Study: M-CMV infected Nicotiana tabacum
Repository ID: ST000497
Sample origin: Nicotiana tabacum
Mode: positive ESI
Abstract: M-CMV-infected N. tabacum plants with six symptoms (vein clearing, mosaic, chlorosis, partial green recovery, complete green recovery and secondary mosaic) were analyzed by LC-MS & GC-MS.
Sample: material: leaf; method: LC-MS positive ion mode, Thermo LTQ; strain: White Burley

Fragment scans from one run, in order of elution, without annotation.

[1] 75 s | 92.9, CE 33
'73.9','4'
'74.8','15'
'82.9','2'
'93.1','100'

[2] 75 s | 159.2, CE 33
'102.0','2'
'104.0','2'
'118.0','4'
'123.0','1'
'132.0','1'
'141.0','2'
'142.0','1'
'144.1','1'
'159.0','100'

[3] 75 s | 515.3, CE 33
'341.3','11'
'432.3','9'
'433.3','2'
'458.3','11'
'459.2','3'
'469.4','100'
'470.4','27'
'472.4','4'
'484.4','2'
'497.4','7'

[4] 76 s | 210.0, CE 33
'175.0','6'
'192.9','100'

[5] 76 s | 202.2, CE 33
'62.0','7'
'84.0','1'
'101.9','100'
'102.9','3'
'123.0','1'
'146.2','10'
'184.1','2'

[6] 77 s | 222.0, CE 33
'112.9','10'
'143.0','1'
'169.0','10'
'185.6','1'
'186.9','100'
'202.8','1'
'204.0','11'
'204.8','13'

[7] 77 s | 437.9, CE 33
'348.1','2'
'394.1','100'
'420.1','1'

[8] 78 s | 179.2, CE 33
'118.0','1'
'120.1','4'
'129.9','7'
'131.9','100'
'132.9','9'
'134.0','1'
'148.1','19'
'160.9','6'
'162.0','4'

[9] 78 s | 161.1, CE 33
'106.1','4'
'106.9','22'
'117.9','1'
'132.0','3'
'144.0','100'
'161.0','3'

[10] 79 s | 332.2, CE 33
'108.0','1'
'136.0','1'
'152.1','6'
'170.0','8'
'314.3','100'
'315.2','13'

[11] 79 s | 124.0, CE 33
'106.9','100'
'123.9','16'

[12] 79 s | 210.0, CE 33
'175.0','5'
'178.0','2'
'193.0','100'

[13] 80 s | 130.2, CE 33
'83.9','100'
'85.0','3'
'101.9','2'
'110.9','2'
'112.0','1'
'130.0','71'

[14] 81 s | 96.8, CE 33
'95.8','35'
'96.9','100'

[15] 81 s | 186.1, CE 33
'140.0','25'
'168.4','10'
'169.1','100'

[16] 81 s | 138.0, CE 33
'120.8','100'

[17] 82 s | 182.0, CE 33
'134.1','2'
'136.0','24'
'165.0','100'

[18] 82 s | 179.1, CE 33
'120.1','4'
'130.0','8'
'131.9','100'
'133.0','8'
'134.0','2'
'148.0','11'
'161.1','6'
'162.1','5'

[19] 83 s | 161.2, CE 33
'106.0','4'
'107.0','27'
'118.0','2'
'130.1','3'
'132.0','29'
'133.0','2'
'144.0','100'
'145.1','3'
'146.1','2'
'161.1','6'

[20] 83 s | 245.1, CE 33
'112.9','100'

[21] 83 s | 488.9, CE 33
'245.1','100'
'470.1','3'
'471.4','2'

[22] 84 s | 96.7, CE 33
'69.0','1'
'96.9','100'

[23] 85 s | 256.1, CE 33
'237.5','1'
'239.0','100'

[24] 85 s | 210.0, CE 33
'175.0','5'
'177.9','3'
'192.9','100'

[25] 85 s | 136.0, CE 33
'88.9','15'
'89.9','1'
'106.9','4'
'116.9','2'
'118.9','100'
'136.0','40'

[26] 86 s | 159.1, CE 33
'102.0','5'
'117.9','4'
'130.1','1'
'131.0','1'
'132.1','2'
'140.0','7'
'141.1','8'
'142.0','1'
'144.1','1'
'159.1','100'

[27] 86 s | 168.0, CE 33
'121.1','9'
'122.0','7'
'125.9','64'
'134.8','11'
'139.0','4'
'140.0','6'
'149.1','7'
'150.5','29'
'151.1','100'
'168.0','5'

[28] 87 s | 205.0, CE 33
'148.9','6'
'169.1','4'
'170.0','12'
'186.1','25'
'187.0','49'
'188.0','100'

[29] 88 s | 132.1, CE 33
'85.8','100'
'132.0','3'

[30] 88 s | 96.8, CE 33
'96.0','52'
'96.9','100'

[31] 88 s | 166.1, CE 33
'107.0','2'
'119.0','2'
'120.1','2'
'123.2','2'
'132.9','11'
'134.0','6'
'138.0','2'
'147.0','3'
'148.3','10'
'149.0','100'

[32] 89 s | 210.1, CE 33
'175.0','5'
'178.0','8'
'191.1','3'
'192.9','100'

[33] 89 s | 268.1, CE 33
'88.8','2'
'135.9','100'
'137.1','3'
'149.9','1'
'251.0','2'

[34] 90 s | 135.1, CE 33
'89.0','100'
'135.0','4'

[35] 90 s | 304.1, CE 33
'110.9','2'
'133.0','4'
'135.1','41'
'136.1','3'
'199.0','23'
'257.1','2'
'259.3','2'
'285.2','6'
'286.3','31'
'287.1','100'

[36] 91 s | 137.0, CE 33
'89.0','28'
'90.0','100'
'91.0','2'

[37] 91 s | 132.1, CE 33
'86.0','100'
'132.1','4'

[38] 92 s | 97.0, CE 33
'96.1','63'
'96.9','100'

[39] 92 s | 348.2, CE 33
'118.9','4'
'136.0','100'
'137.0','4'
'151.9','4'
'153.1','5'
'212.9','1'
'250.2','1'
'268.1','5'
'330.1','29'
'331.1','4'

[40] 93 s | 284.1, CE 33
'152.0','100'

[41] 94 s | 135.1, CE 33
'88.9','100'
'135.0','5'

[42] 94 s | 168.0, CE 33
'121.0','3'
'122.1','2'
'134.9','3'
'140.0','2'
'149.0','2'
'150.2','5'
'151.0','100'

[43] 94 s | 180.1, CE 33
'132.0','10'
'133.0','49'
'133.9','43'
'135.1','10'
'147.1','3'
'148.1','5'
'151.1','3'
'160.9','8'
'162.1','13'
'163.0','100'

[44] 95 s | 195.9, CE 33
'128.9','2'
'163.1','16'
'163.9','100'
'177.1','13'
'178.1','5'
'179.1','3'
'181.7','6'
'189.2','2'

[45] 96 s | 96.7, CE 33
'95.9','71'
'97.0','100'

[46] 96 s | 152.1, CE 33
'88.9','3'
'107.0','3'
'108.9','2'
'123.0','71'
'124.0','11'
'125.1','2'
'133.0','9'
'134.2','11'
'134.9','100'
'152.1','10'

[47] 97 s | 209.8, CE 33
'135.1','1'
'174.9','12'
'176.9','1'
'177.8','14'
'191.0','2'
'192.9','100'

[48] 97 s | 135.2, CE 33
'89.0','100'
'106.9','2'
'115.9','1'
'117.0','2'
'135.0','13'

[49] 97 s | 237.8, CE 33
'71.9','31'
'147.0','16'
'185.2','56'
'186.1','5'
'213.1','100'
'214.1','9'
'219.1','6'
'220.0','5'
'221.0','8'
'226.2','5'

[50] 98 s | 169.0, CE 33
'102.0','1'
'123.0','27'
'141.1','8'
'149.9','1'
'150.9','4'
'152.0','100'

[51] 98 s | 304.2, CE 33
'111.0','2'
'198.6','3'
'199.2','14'
'285.3','7'
'286.4','30'
'287.0','100'

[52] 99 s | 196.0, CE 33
'134.9','1'
'163.3','24'
'164.0','100'
'167.2','1'
'177.1','12'
'178.0','6'
'179.1','5'
'181.2','1'
'181.9','5'

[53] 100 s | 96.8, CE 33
'95.9','46'
'96.9','100'

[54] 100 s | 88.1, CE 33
'70.9','1'
'88.0','100'

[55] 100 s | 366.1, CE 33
'149.1','3'
'204.8','6'
'279.1','100'
'347.2','2'
'348.4','2'

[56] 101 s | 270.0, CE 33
'88.0','2'
'163.1','2'
'251.1','3'
'253.0','100'

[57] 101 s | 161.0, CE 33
'88.0','11'
'105.8','6'
'106.9','24'
'129.0','5'
'130.0','5'
'132.0','10'
'141.9','4'
'143.0','11'
'143.9','100'
'161.1','11'

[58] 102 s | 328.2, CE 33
'131.0','19'
'149.0','100'
'194.2','5'
'195.1','8'
'251.1','1'
'291.2','2'
'292.1','6'
'292.9','34'
'309.9','4'
'310.8','27'

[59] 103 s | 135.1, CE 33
'89.0','100'
'106.9','3'
'115.9','2'
'117.0','2'
'135.0','22'

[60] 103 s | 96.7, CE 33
'68.9','1'
'96.9','100'

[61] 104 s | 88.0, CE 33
'58.9','1'
'59.9','1'
'68.9','1'
'71.0','1'
'87.8','100'

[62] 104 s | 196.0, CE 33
'163.3','14'
'163.9','100'
'177.1','8'
'178.0','7'
'179.0','3'
'181.8','5'
'186.2','5'

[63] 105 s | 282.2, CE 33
'84.9','8'
'136.1','18'
'145.0','2'
'151.1','2'
'163.1','8'
'207.0','3'
'210.9','5'
'229.1','100'
'246.7','45'
'264.3','5'

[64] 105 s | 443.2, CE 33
'163.1','2'
'164.2','1'
'281.2','100'
'282.3','12'
'323.3','1'

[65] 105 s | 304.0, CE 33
'111.1','2'
'199.1','18'
'285.3','4'
'285.9','3'
'286.8','100'

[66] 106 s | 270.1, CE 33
'252.9','100'

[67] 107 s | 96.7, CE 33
'68.0','1'
'97.0','100'

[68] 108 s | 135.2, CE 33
'87.8','1'
'88.9','100'
'107.1','3'
'115.9','2'
'117.0','3'
'135.1','21'

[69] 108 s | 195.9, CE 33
'148.9','1'
'163.2','19'
'164.0','100'
'167.1','1'
'177.1','11'
'178.0','6'
'179.0','3'
'181.2','2'
'181.9','4'

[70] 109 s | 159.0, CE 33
'102.0','12'
'118.0','3'
'126.9','1'
'130.2','3'
'130.9','9'
'131.9','2'
'140.2','7'
'141.0','12'
'142.1','2'
'159.0','100'

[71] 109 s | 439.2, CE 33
'174.1','10'
'220.0','100'

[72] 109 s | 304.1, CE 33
'111.0','2'
'199.1','17'
'217.1','3'
'220.2','5'
'257.5','1'
'258.1','5'
'275.8','2'
'285.3','3'
'286.8','100'

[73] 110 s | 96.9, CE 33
'96.0','51'
'96.9','100'

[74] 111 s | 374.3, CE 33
'124.0','8'
'180.0','7'
'198.1','100'
'199.2','5'
'356.3','2'
'357.2','2'

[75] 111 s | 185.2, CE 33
'110.0','3'
'133.9','100'
'138.0','2'
'139.0','2'
'149.1','1'
'153.0','1'
'157.1','2'
'166.1','4'
'167.0','10'
'168.0','5'

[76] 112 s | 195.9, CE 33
'151.1','2'
'160.9','1'
'163.1','15'
'163.8','100'
'166.9','1'
'177.1','10'
'178.0','5'
'179.0','9'
'181.9','5'

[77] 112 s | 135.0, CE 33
'88.1','3'
'89.0','100'
'106.9','3'
'116.0','2'
'116.9','3'
'135.0','30'

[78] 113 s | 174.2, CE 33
'126.0','11'
'127.0','62'
'128.0','100'
'129.1','2'
'154.9','1'
'156.1','5'
'156.9','4'

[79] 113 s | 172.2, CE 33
'124.0','4'
'125.1','34'
'126.1','100'
'127.0','81'
'154.0','3'
'155.0','5'
'156.1','4'

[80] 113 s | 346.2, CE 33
'126.0','3'
'127.0','5'
'127.9','4'
'172.1','73'
'173.1','83'
'174.1','100'
'175.1','4'

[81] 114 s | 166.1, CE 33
'119.9','100'
'149.0','4'

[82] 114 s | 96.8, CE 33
'69.0','1'
'96.9','100'

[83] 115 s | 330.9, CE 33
'120.0','9'
'166.1','100'

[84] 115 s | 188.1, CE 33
'87.9','6'
'142.1','6'
'152.0','7'
'154.9','53'
'155.9','21'
'159.1','7'
'160.1','6'
'169.0','41'
'170.0','57'
'171.0','100'

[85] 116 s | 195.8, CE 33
'88.9','1'
'133.1','2'
'150.0','1'
'163.3','22'
'164.0','100'
'177.0','14'
'178.0','6'
'179.0','3'
'181.1','2'
'181.9','4'

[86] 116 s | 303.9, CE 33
'105.0','3'
'111.0','2'
'122.1','8'
'123.1','2'
'199.1','21'
'257.1','2'
'272.1','1'
'285.4','7'
'286.1','7'
'286.9','100'

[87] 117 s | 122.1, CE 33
'105.0','100'
'121.9','30'

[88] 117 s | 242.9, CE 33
'105.0','5'
'121.9','100'
'123.9','2'
'224.3','2'
'225.1','2'

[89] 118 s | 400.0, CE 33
'122.0','100'
'149.1','2'
'205.0','3'
'279.0','30'

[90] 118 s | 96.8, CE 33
'68.9','1'
'96.9','100'

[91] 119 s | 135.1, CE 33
'88.9','100'
'106.9','3'
'115.8','2'
'116.9','3'
'135.0','27'

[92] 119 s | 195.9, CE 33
'88.9','1'
'133.0','1'
'150.2','1'
'163.1','11'
'163.8','100'
'177.1','7'
'178.1','5'
'179.0','3'
'181.2','1'
'181.9','5'

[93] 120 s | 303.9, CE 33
'104.9','1'
'111.0','2'
'122.0','3'
'199.0','19'
'215.2','1'
'271.3','1'
'272.2','1'
'285.3','3'
'286.8','100'
'294.4','2'

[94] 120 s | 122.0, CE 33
'104.1','7'
'104.9','100'
'122.0','34'

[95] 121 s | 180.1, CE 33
'132.1','14'
'133.0','72'
'134.1','73'
'135.0','18'
'147.9','6'
'150.9','4'
'161.1','11'
'162.1','15'
'163.1','100'
'180.2','3'

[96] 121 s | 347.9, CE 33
'125.0','2'
'169.0','100'
'180.1','9'
'313.2','7'
'329.2','39'
'330.3','16'
'331.0','24'

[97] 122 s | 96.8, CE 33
'95.9','60'
'96.9','100'

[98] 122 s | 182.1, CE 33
'133.0','55'
'134.1','100'
'135.0','43'
'136.0','31'
'148.8','8'
'149.9','10'
'151.0','56'
'163.0','14'
'164.1','15'
'165.0','100'

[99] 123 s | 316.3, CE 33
'159.1','4'
'176.0','12'
'184.1','3'
'216.1','100'
'217.2','8'
'260.2','5'

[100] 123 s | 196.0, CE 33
'88.9','1'
'121.0','2'
'133.0','2'
'163.2','12'
'163.8','100'
'177.1','9'
'178.1','6'
'179.1','3'
'181.6','6'
